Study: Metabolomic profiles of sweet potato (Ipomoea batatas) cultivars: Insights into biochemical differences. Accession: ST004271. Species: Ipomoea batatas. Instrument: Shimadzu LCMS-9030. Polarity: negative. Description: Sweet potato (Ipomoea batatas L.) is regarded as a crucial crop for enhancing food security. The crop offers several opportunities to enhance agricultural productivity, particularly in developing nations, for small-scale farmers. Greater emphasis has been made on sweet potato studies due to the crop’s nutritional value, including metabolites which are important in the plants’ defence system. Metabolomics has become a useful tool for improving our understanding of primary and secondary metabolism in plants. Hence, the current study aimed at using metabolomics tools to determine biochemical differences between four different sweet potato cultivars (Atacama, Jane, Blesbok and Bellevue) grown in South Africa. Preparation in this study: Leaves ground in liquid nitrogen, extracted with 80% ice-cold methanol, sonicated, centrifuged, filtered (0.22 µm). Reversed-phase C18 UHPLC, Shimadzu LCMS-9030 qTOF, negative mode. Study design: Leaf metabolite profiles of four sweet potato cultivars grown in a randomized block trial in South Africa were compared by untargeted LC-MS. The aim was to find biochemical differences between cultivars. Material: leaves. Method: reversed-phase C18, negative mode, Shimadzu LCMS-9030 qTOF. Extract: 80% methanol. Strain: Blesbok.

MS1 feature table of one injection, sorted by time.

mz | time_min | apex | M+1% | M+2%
421.835 | 8.18 | 1.7e3 | - | -
447.154 | 8.18 | 1.2e3 | - | -
447.805 | 8.18 | 1.8e3 | - | -
519.214 | 8.18 | 1.7e3 | - | -
681.234 | 8.19 | 1.2e3 | - | -
447.977 | 8.19 | 2.0e3 | - | -
422.385 | 8.19 | 1.7e3 | - | -
421.661 | 8.19 | 1.4e3 | - | -
507.210 | 8.19 | 1.0e3 | - | -
447.609 | 8.20 | 1.3e3 | - | -
562.164 | 8.20 | 9.3e2 | - | -
421.668 | 8.20 | 1.7e3 | - | -
447.823 | 8.20 | 1.5e3 | 82 | -
404.290 | 8.20 | 1.7e3 | - | -
448.052 | 8.20 | 1.3e3 | - | -
421.561 | 8.20 | 1.2e3 | - | -
447.936 | 8.21 | 2.5e3 | - | -
448.101 | 8.21 | 1.5e3 | - | -
515.121 | 8.22 | 1.5e3 | 52 | -
421.825 | 8.22 | 1.1e3 | - | -
421.851 | 8.22 | 1.3e3 | - | -
448.182 | 8.22 | 1.2e3 | - | -
447.590 | 8.22 | 1.5e3 | - | -
447.561 | 8.22 | 1.3e3 | - | -
575.171 | 8.22 | 1.1e3 | - | -
447.189 | 8.23 | 1.6e3 | - | -
529.255 | 8.23 | 1.1e3 | 54 | -
447.490 | 8.23 | 1.7e3 | - | -
421.725 | 8.24 | 1.7e3 | - | -
447.712 | 8.24 | 1.4e3 | - | -
421.332 | 8.24 | 1.0e3 | - | -
447.863 | 8.24 | 1.8e3 | - | -
479.196 | 8.24 | 1.2e3 | - | -
422.118 | 8.24 | 1.0e3 | - | -
660.260 | 8.24 | 1.0e3 | - | -
447.644 | 8.24 | 9.8e2 | - | -
447.790 | 8.24 | 1.2e3 | - | -
421.444 | 8.24 | 1.0e3 | - | -
588.179 | 8.24 | 9.1e2 | - | -
421.459 | 8.25 | 1.2e3 | - | -
421.485 | 8.25 | 1.6e3 | - | -
447.608 | 8.25 | 1.1e3 | - | -
447.499 | 8.25 | 9.9e2 | - | -
422.065 | 8.25 | 9.4e2 | - | -
557.212 | 8.26 | 1.4e3 | - | -
421.695 | 8.26 | 1.2e3 | - | -
448.001 | 8.26 | 9.7e2 | - | -
422.358 | 8.27 | 2.9e3 | - | -
447.845 | 8.27 | 1.5e3 | - | -
447.733 | 8.27 | 9.7e2 | - | -
448.366 | 8.28 | 1.9e3 | - | -
447.702 | 8.28 | 1.3e3 | - | -
447.530 | 8.28 | 1.1e3 | - | -
423.377 | 8.29 | 3.3e3 | - | -
421.468 | 8.29 | 1.4e3 | - | -
447.694 | 8.29 | 1.4e3 | - | -
793.516 | 8.30 | 1.4e3 | - | -
578.258 | 8.31 | 9.2e2 | - | -
871.511 | 8.31 | 1.2e3 | - | -
424.380 | 8.31 | 2.0e3 | - | -
637.268 | 8.32 | 1.4e3 | - | -
423.349 | 8.32 | 9.9e2 | - | -
423.630 | 8.32 | 1.3e3 | - | -
447.469 | 8.32 | 1.0e3 | - | -
423.521 | 8.33 | 1.4e3 | - | -
424.651 | 8.33 | 9.5e2 | - | -
423.501 | 8.33 | 1.3e3 | 58 | -
448.374 | 8.33 | 1.2e3 | - | -
525.178 | 8.33 | 9.7e2 | - | -
524.180 | 8.33 | 1.5e3 | - | -
867.480 | 8.33 | 1.2e3 | - | -
429.302 | 8.33 | 1.1e3 | - | -
845.498 | 8.33 | 1.0e3 | - | -
255.173 | 8.34 | 3.6e3 | - | -
424.478 | 8.34 | 9.5e2 | 72 | -
424.353 | 8.34 | 1.2e3 | - | -
847.513 | 8.34 | 1.2e3 | 46 | -
481.212 | 8.35 | 1.5e3 | - | -
423.691 | 8.35 | 1.1e3 | - | -
423.719 | 8.35 | 9.6e2 | - | -
423.588 | 8.36 | 1.5e3 | - | -
423.744 | 8.36 | 1.1e3 | - | -
424.365 | 8.36 | 1.2e3 | - | -
627.216 | 8.36 | 1.0e3 | - | -
543.211 | 8.36 | 9.8e2 | - | -
659.468 | 8.37 | 9.7e2 | - | -
424.194 | 8.37 | 9.6e2 | 82 | -
424.609 | 8.37 | 9.7e2 | - | -
255.233 | 8.38 | 2.0e3 | - | -
521.230 | 8.38 | 1.5e3 | - | -
423.450 | 8.38 | 1.1e3 | - | -
421.362 | 8.38 | 3.2e3 | - | -
447.375 | 8.38 | 1.7e3 | - | -
577.186 | 8.38 | 1.3e3 | - | -
492.244 | 8.38 | 2.9e3 | 27 | -
710.486 | 8.38 | 1.7e3 | - | -
423.870 | 8.38 | 1.2e3 | - | -
473.268 | 8.39 | 2.4e3 | 37 | -
559.229 | 8.39 | 2.4e3 | - | -
424.678 | 8.39 | 9.9e2 | - | -
423.536 | 8.39 | 1.0e3 | - | -
423.914 | 8.39 | 9.5e2 | - | -
424.381 | 8.40 | 2.0e3 | - | -
423.477 | 8.40 | 1.6e3 | - | -
424.581 | 8.40 | 9.6e2 | - | -
509.290 | 8.43 | 2.0e3 | - | -
858.506 | 8.44 | 9.6e2 | - | -
447.362 | 8.44 | 1.1e3 | - | -
424.365 | 8.45 | 1.0e3 | - | -
836.566 | 8.46 | 1.1e3 | - | -
875.529 | 8.46 | 1.0e3 | - | -
423.539 | 8.47 | 1.3e3 | - | -
447.376 | 8.47 | 1.1e3 | - | -
327.291 | 8.48 | 3.0e3 | - | -
130.944 | 8.48 | 2.0e3 | - | -
803.566 | 8.48 | 1.1e3 | - | -
424.388 | 8.48 | 1.0e3 | - | -
409.312 | 8.49 | 2.0e3 | 40 | -
321.211 | 8.49 | 1.2e3 | - | -
583.317 | 8.49 | 2.0e3 | - | -
193.051 | 8.49 | 1.3e3 | - | -
341.270 | 8.50 | 1.6e3 | - | -
779.549 | 8.50 | 1.3e3 | - | -
651.449 | 8.51 | 1.0e3 | - | -
424.381 | 8.52 | 1.5e3 | - | -
424.369 | 8.52 | 1.2e3 | - | -
424.382 | 8.56 | 1.4e3 | - | -
413.195 | 8.56 | 9.1e2 | - | -
412.193 | 8.57 | 2.0e3 | - | -
651.460 | 8.58 | 1.6e3 | - | -
470.198 | 8.58 | 1.5e3 | - | -
423.467 | 8.58 | 1.0e3 | - | -
507.228 | 8.58 | 9.6e2 | - | -
431.196 | 8.58 | 1.9e3 | 28 | 54
424.375 | 8.58 | 1.2e3 | - | -
449.937 | 8.58 | 9.7e2 | - | -
895.511 | 8.59 | 1.0e3 | - | -
402.164 | 8.60 | 1.7e3 | - | -
650.460 | 8.60 | 2.7e3 | - | -
507.226 | 8.60 | 1.6e3 | 42 | -
603.202 | 8.60 | 1.0e3 | - | -
450.177 | 8.61 | 1.1e3 | 40 | -
549.194 | 8.62 | 2.8e3 | - | -
450.386 | 8.62 | 1.9e3 | - | -
519.263 | 8.62 | 1.1e3 | - | -
450.685 | 8.62 | 9.2e2 | - | -
653.230 | 8.62 | 1.3e3 | - | -
534.246 | 8.62 | 9.8e2 | - | -
450.786 | 8.62 | 9.4e2 | - | -
457.333 | 8.63 | 1.1e3 | - | -
550.197 | 8.63 | 1.4e3 | - | -
586.247 | 8.64 | 9.1e2 | - | -
569.227 | 8.64 | 1.1e3 | - | -
281.184 | 8.65 | 3.1e3 | - | -
281.249 | 8.65 | 1.8e3 | - | -
449.471 | 8.65 | 1.1e3 | - | -
585.243 | 8.65 | 3.0e3 | - | -
921.525 | 8.65 | 1.5e3 | - | -
450.203 | 8.65 | 9.5e2 | - | -
547.245 | 8.66 | 1.1e3 | - | -
450.396 | 8.67 | 2.8e3 | - | -
449.541 | 8.67 | 1.4e3 | - | -
509.290 | 8.68 | 2.3e3 | 37 | -
708.470 | 8.69 | 1.3e3 | - | -
449.795 | 8.69 | 9.9e2 | - | -
449.888 | 8.69 | 9.4e2 | - | -
449.540 | 8.70 | 1.6e3 | - | -
449.489 | 8.70 | 1.5e3 | - | -
449.766 | 8.71 | 1.2e3 | - | -
707.467 | 8.73 | 2.3e3 | - | -
449.521 | 8.73 | 9.2e2 | - | -
960.399 | 8.74 | 1.4e3 | - | -
449.661 | 8.74 | 1.2e3 | - | -
964.395 | 8.74 | 2.8e3 | 38 | 98
968.391 | 8.74 | 1.4e3 | - | -
817.507 | 8.75 | 2.1e3 | - | -
450.419 | 8.75 | 1.2e3 | - | -
962.397 | 8.77 | 2.4e3 | - | -
515.354 | 8.77 | 1.6e3 | - | -
998.374 | 8.77 | 1.4e3 | - | -
449.861 | 8.77 | 1.0e3 | - | -
463.284 | 8.77 | 3.4e3 | - | -
100.933 | 8.79 | 2.6e3 | - | -
144.923 | 8.80 | 1.1e3 | - | -
395.227 | 8.80 | 1.1e3 | - | -
450.400 | 8.81 | 1.6e3 | - | -
464.287 | 8.81 | 1.0e3 | - | -
480.311 | 8.81 | 2.0e3 | 33 | -
281.180 | 8.84 | 1.6e3 | - | -
411.291 | 8.86 | 9.7e2 | - | -
193.050 | 8.89 | 1.1e3 | - | -
132.923 | 8.92 | 1.1e3 | - | -
449.382 | 8.98 | 1.6e3 | - | -
709.337 | 8.99 | 2.2e3 | - | -
710.340 | 9.03 | 1.0e3 | - | -
531.243 | 9.04 | 1.2e3 | - | -
516.282 | 9.06 | 1.4e3 | - | -
713.514 | 9.07 | 1.9e3 | - | -
537.387 | 9.12 | 9.4e2 | - | -
461.328 | 9.13 | 1.1e3 | - | -
